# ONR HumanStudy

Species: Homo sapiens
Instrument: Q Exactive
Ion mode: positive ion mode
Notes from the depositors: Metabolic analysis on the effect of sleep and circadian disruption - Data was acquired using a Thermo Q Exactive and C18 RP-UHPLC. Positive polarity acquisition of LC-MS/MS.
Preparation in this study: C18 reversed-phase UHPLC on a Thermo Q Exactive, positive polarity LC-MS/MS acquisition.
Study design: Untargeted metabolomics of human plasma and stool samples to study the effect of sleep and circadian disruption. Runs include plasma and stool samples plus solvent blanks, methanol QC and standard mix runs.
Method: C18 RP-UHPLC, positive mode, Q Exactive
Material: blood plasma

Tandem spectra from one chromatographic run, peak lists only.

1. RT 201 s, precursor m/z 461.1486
peak_mz|Height
415.1427|100
341.1053|29
416.1455|28
112.9919|6
397.1333|5
415.0935|5
342.1153|5
131.0026|5
225.0455|4
313.3911|4
241.1472|4
81.0706|4
95.0855|3
154.1092|3

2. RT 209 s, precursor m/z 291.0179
peak_mz|Height
133.0647|100
160.0603|84
132.0654|47
268.0019|37
55.9348|22
286.0129|16
209.9973|14
134.0684|13
194.0034|12
183.0135|12
228.0107|11
223.9802|10
224.0404|10
224.0163|9
243.0561|7
225.0454|7
269.0077|3
88.0399|3

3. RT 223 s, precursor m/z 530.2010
peak_mz|Height
443.1411|100
172.9427|41
425.1302|36
190.9534|35
444.1443|30
195.9589|27
213.9692|26
154.9320|13
407.1189|12
426.1339|11
345.1732|8
327.1626|7
363.1843|7
445.1410|6
466.1572|4
56.9652|4
136.9235|3
408.1264|3

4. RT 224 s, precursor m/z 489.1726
peak_mz|Height
443.1412|100
425.1286|34
444.1527|24
172.9424|22
190.9563|13
345.1800|13
407.1277|12
363.1907|11
327.1693|11
89.0602|5
445.1490|5
195.9602|4
123.0427|4
408.1288|4
448.1522|4
459.7434|3
426.1395|3
154.9330|3
466.1583|3

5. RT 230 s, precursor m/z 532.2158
peak_mz|Height
172.9428|100
195.9589|93
190.9532|89
213.9690|82
445.1567|71
427.1457|31
486.1844|27
154.9321|25
446.1605|18
428.1579|11
89.0604|10
468.1841|8
365.2061|8
487.1937|8
347.1954|7
136.9228|6
218.9765|4
56.9655|3
208.9659|3
133.0870|3
258.2316|3

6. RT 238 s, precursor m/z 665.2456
peak_mz|Height
315.1011|100
315.1381|83
188.0704|56
233.0915|53
205.0970|27
333.1069|27
316.1049|19
101.0233|17
529.2049|16
215.0819|16
316.1418|15
269.0914|14
172.0778|13
187.0873|13
443.1445|12
162.0569|12
291.1019|12
511.2079|11
232.0876|11
189.0766|8
241.1009|8
229.1001|8
528.2081|7
341.1182|7
297.0901|7
315.0628|7
206.1035|4
189.1037|4

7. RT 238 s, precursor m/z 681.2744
peak_mz|Height
299.1380|100
429.1658|37
300.1417|23
430.1694|8
271.1473|6
285.1265|5
299.1060|5
84.0814|5
411.1593|4

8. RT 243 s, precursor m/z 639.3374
peak_mz|Height
253.1945|100
271.2047|45
254.2020|29
447.2465|19
253.1708|11
89.0603|8
272.2125|8
184.0743|5
173.9496|4
87.0449|4
195.1050|4
66.9483|4
50.9878|4

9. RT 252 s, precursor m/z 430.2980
peak_mz|Height
430.2947|100
353.2524|14
81.0704|13
412.2921|10
201.8552|7
121.1031|7
255.9714|6
102.0919|6
137.0412|6
83.0862|6
57.0406|5

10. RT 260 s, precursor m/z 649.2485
peak_mz|Height
299.1435|100
231.1123|54
301.1172|48
255.1168|36
300.1471|31
319.1330|30
302.1239|22
156.1044|15
184.0755|14
341.1176|12
331.1326|11
359.1299|10
283.1109|10
513.2179|10
188.0724|8
233.0945|8
325.1736|7
229.0988|7
219.1357|7
104.9408|5
73.0408|5

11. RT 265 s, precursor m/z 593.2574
peak_mz|Height
184.0734|100
180.1017|51
472.2827|31
303.1743|20
552.2423|18
86.0971|9
454.2690|7
473.2819|6
456.6955|5
315.0009|5
411.2012|5
80.0975|4

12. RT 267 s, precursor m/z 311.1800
peak_mz|Height
209.1172|100
237.1115|86
255.1220|20
238.1163|14
57.0703|13
210.1204|13
293.1790|9
269.1157|8
73.0292|6
111.0448|5
237.0892|5
153.0556|5
239.1514|3

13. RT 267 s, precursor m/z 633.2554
peak_mz|Height
299.1380|100
300.1452|23
184.0757|11
205.1000|10
255.1159|10
89.0608|8
327.1373|7
425.4823|7
362.0771|7
263.2922|7
196.2035|6
475.5488|6
431.4090|6
157.8999|6
190.0878|6
177.0680|5
136.0889|5
180.0618|5
52.0803|5

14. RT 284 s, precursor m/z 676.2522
peak_mz|Height
184.0734|100
255.2143|19
86.0970|11
125.0011|5
89.0602|4
543.2449|4
135.0810|4
185.0785|3

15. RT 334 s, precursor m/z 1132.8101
peak_mz|Height
184.0733|100
146.9817|40
86.0964|34
621.4960|7
185.0796|5

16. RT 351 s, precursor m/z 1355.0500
peak_mz|Height
184.0734|100
146.9817|53
86.0964|30
185.0793|8
780.5630|5
597.4960|4
95.0863|4

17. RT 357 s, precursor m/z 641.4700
peak_mz|Height
361.2316|100
641.4748|24
362.2367|21
325.2147|3
299.2617|3

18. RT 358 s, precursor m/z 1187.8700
peak_mz|Height
184.0732|100
146.9818|64
86.0963|42
185.0798|4

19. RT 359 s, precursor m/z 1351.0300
peak_mz|Height
146.9817|100
184.0758|50
86.0964|46
81.0702|5
71.0862|5
571.4711|4
637.8062|4
886.3649|4
353.1093|4
237.0533|4
57.0707|4
212.8545|4

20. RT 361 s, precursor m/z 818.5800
peak_mz|Height
184.0733|100
86.0964|33
146.9817|31
185.0766|5
125.0012|5
71.0862|4
57.0707|4
81.0705|3
184.0504|3

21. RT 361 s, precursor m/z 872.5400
peak_mz|Height
146.9817|100
184.0732|52
86.0964|41
621.4936|4
422.4764|4
79.0684|4
81.0705|4
67.0549|4
71.0739|4
97.8988|4
342.8948|4
125.0019|4
273.3415|3
109.1026|3

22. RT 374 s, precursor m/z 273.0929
peak_mz|Height
273.0936|100
150.1037|3
68.9345|1
56.0217|1

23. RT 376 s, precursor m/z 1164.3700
peak_mz|Height
184.0733|100
146.9818|52
86.0964|40
185.0785|5
125.0009|5
603.3619|3
563.0730|3

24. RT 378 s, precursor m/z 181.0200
peak_mz|Height
116.9719|100
139.9879|85
118.9674|20
140.9961|16
141.9834|10
98.9612|7
113.9637|7
148.9616|6
125.9725|5
117.9811|4
57.9356|4
171.9796|4
131.9759|3

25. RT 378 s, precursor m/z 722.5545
peak_mz|Height
722.5527|100
184.0760|15
146.9825|6
465.7447|5
540.4794|4
320.7516|4
279.9093|4
186.2108|3
81.9846|3

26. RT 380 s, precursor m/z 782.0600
peak_mz|Height
184.0733|100
146.9817|27
86.0964|22
124.9998|5
185.0768|4

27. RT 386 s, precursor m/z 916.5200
peak_mz|Height
146.9817|100
86.0963|41
597.4980|12
721.4885|8
780.5637|8
95.0861|5
781.5646|4
67.0549|4
598.4956|4
81.0704|4

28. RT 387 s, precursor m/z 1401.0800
peak_mz|Height
146.9818|100
86.0973|44
597.4948|11
780.5613|6
721.4952|5
95.0863|5
81.0705|4
781.5576|4
57.0706|4
852.2406|3
91.9237|3
626.8861|3

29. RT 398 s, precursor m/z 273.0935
peak_mz|Height
273.0940|100
91.9286|2
126.1364|1
52.0370|1

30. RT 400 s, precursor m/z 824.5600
peak_mz|Height
184.0734|100
86.0963|40
146.9815|34
162.9576|20
185.0783|5
143.1187|3

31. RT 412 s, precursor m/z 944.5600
peak_mz|Height
146.9817|100
86.0964|59
625.5249|18
71.0736|5
425.8965|4
788.6835|4
405.4438|4
71.0862|4
305.8582|4
260.8050|3

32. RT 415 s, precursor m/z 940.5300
peak_mz|Height
146.9817|100
86.0963|52
621.4952|13
788.9101|5
95.0862|4
584.6080|4
67.0549|4
397.9074|4
440.3410|4
273.9893|4
57.0704|4
82.0820|3
303.2775|3
190.9609|3
71.0309|3
98.8663|3

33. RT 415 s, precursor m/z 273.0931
peak_mz|Height
273.0938|100
150.1039|2
102.0147|1

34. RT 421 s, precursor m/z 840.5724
peak_mz|Height
184.0733|100
146.9819|51
86.0963|38
125.0006|5
69.0706|4
185.0781|3
596.6335|3
650.6521|3

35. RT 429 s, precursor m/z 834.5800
peak_mz|Height
184.0733|100
146.9817|26
86.0964|26
185.0769|5
124.9999|5
184.0504|3

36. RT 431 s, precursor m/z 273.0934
peak_mz|Height
273.0937|100
180.9909|1
203.8069|1
71.0731|1
130.9107|1

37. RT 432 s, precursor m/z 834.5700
peak_mz|Height
184.0733|100
146.9817|26
86.0964|24
185.0766|6
125.0000|5
184.0500|3

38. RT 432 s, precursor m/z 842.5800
peak_mz|Height
184.0733|100
146.9818|57
86.0965|42
642.6186|4
642.7270|4
110.8978|4
74.8868|3

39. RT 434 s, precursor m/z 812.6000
peak_mz|Height
184.0732|100
264.2678|15
86.0963|15
146.9817|7
185.0768|6
124.9997|5

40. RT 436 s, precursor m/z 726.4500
peak_mz|Height
685.4337|100
686.4377|63
86.0963|15
184.0732|12
146.9820|10
542.4919|9
687.4504|9
543.4935|9
666.4962|6

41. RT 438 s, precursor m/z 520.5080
peak_mz|Height
502.4979|100
280.2624|65
69.0702|40
503.5134|37
93.0707|30
67.0551|29
95.0864|29
81.0707|26
121.1026|23
264.2709|22
97.1017|21
83.0861|21
57.0704|20
71.0861|18
79.0548|14
184.0755|13
109.1019|13
107.0865|12
447.3537|10
55.0549|10
135.1182|10
281.2709|9
323.9586|8
107.0562|7
263.9167|7
85.1016|6
504.5074|6
174.1100|6

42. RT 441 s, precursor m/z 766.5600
peak_mz|Height
184.0734|100
146.9818|22
86.0964|19
185.0769|4
184.0507|4
57.0706|3
85.1019|3

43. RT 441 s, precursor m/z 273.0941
peak_mz|Height
273.0939|100
150.1044|2
208.8766|1
75.1071|1
74.0286|1
118.9105|1
80.0408|1
71.0704|1
57.9778|1

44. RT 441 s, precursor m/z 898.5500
peak_mz|Height
146.9818|100
86.0964|51
184.0762|24
90.0330|5
76.9033|4

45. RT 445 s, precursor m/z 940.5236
peak_mz|Height
146.9818|100
86.0964|65
621.4938|16
622.4955|5
71.0735|5
745.4872|5
95.0861|5
57.0705|4
81.0705|4
91.0550|3
804.5575|3
796.2662|3

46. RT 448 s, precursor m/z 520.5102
peak_mz|Height
502.4996|100
280.2629|67
503.5031|45
83.0863|33
67.0550|31
81.0706|30
69.0707|28
57.0707|25
264.2736|23
55.0551|23
79.0548|21
93.0706|13
121.1021|13
95.0858|12
281.2699|9
107.0861|9
71.0861|8
83.0496|8
184.0761|8
97.1018|8
135.1176|7
57.0342|7
211.0157|6
457.8617|6
289.9826|6
379.9730|6
79.9461|5
166.9739|5

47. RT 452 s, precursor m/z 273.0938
peak_mz|Height
273.0939|100
143.9711|2
150.1045|2
229.8698|2
200.8184|1
80.9373|1

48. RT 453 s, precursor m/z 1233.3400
peak_mz|Height
146.9818|100
86.0966|64
184.0767|24
744.1124|7
1149.9691|7
487.8113|6
340.8499|6
274.9507|6
251.1239|6
203.2013|6
83.9009|5
85.9894|5
75.0939|5
71.0865|4
51.9149|4

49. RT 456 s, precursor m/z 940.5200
peak_mz|Height
146.9818|100
86.0965|50
621.4855|20
622.4963|5
804.5630|5
67.0547|4
71.0861|4
81.0707|4
842.4928|3

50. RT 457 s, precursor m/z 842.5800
peak_mz|Height
184.0734|100
146.9819|64
86.0972|40
57.0705|4
370.3189|4
223.1415|4
218.1056|4
751.5760|4
355.7066|4
336.0954|4
268.9786|4
55.0549|3
